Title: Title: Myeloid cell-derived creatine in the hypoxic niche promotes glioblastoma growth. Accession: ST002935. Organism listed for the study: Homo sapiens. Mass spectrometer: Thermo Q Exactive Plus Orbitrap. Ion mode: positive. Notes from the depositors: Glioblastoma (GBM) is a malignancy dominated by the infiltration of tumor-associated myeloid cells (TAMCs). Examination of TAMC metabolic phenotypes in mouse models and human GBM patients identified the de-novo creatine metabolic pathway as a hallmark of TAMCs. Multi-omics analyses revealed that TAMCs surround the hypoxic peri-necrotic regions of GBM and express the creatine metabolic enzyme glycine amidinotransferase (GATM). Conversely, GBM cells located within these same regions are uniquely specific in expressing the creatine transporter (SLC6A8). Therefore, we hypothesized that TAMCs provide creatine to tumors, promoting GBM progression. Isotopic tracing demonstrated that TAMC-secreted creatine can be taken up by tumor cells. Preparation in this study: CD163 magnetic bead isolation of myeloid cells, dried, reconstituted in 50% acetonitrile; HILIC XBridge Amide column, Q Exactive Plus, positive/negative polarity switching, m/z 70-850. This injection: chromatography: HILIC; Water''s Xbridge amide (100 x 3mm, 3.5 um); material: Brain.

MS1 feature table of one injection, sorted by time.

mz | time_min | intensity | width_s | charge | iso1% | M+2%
150.0761 | 11.23 | 1.8e5 | 17 | - | - | -
218.1246 | 11.23 | 1.8e5 | 8 | - | - | -
186.0580 | 11.23 | 1.5e5 | 12 | - | - | -
92.0591 | 11.23 | 1.2e5 | 8 | - | - | -
84.0574 | 11.23 | 1.2e5 | 60 | - | - | -
109.0760 | 11.23 | 8.9e4 | 68 | - | - | -
303.1660 | 11.26 | 1.2e6 | 19 | - | - | -
229.1293 | 11.26 | 4.6e5 | 15 | - | - | -
226.1186 | 11.26 | 4.2e5 | 12 | - | - | -
100.0757 | 11.26 | 2.1e5 | 54 | - | - | -
210.1236 | 11.26 | 1.5e5 | 17 | - | - | -
203.1753 | 11.26 | 1.2e5 | 16 | - | - | -
104.0528 | 11.26 | 1.1e5 | 43 | - | - | -
211.1441 | 11.26 | 1.1e5 | 14 | - | - | -
274.0684 | 11.29 | 3.7e5 | 12 | - | - | -
209.9565 | 11.29 | 2.2e5 | 15 | - | - | -
296.0504 | 11.29 | 1.6e5 | 14 | - | - | -
105.1040 | 11.29 | 1.1e5 | 16 | - | - | -
249.1081 | 11.32 | 5.9e5 | 15 | - | - | -
332.1450 | 11.32 | 2.3e5 | 14 | - | - | -
247.1036 | 11.32 | 2.1e5 | 10 | - | - | -
214.1297 | 11.32 | 1.8e5 | 37 | - | - | -
153.1021 | 11.32 | 1.2e5 | 64 | - | - | -
144.0477 | 11.32 | 1.1e5 | 17 | - | - | -
262.1759 | 11.32 | 1.1e5 | 10 | - | - | -
165.0134 | 11.32 | 9.3e4 | 12 | - | - | -
177.0246 | 11.32 | 8.3e4 | 14 | - | - | -
419.1766 | 11.32 | 8.2e4 | 10 | - | - | -
250.1034 | 11.32 | 7.8e4 | 14 | - | - | -
137.1073 | 11.32 | 7.7e4 | 56 | - | - | -
171.1127 | 11.32 | 6.8e4 | 10 | - | - | -
120.9662 | 11.35 | 1.8e6 | 31 | - | - | -
162.0760 | 11.35 | 5.1e5 | 17 | - | - | -
284.9722 | 11.35 | 2.3e5 | 10 | - | - | -
222.0049 | 11.35 | 2.3e5 | 39 | - | - | -
200.0406 | 11.35 | 1.9e5 | 16 | - | - | -
80.9478 | 11.35 | 1.6e5 | 33 | - | - | -
136.0756 | 11.35 | 1.6e5 | 12 | - | - | -
150.0137 | 11.35 | 1.5e5 | 10 | - | - | -
147.9981 | 11.35 | 1.5e5 | 21 | - | - | -
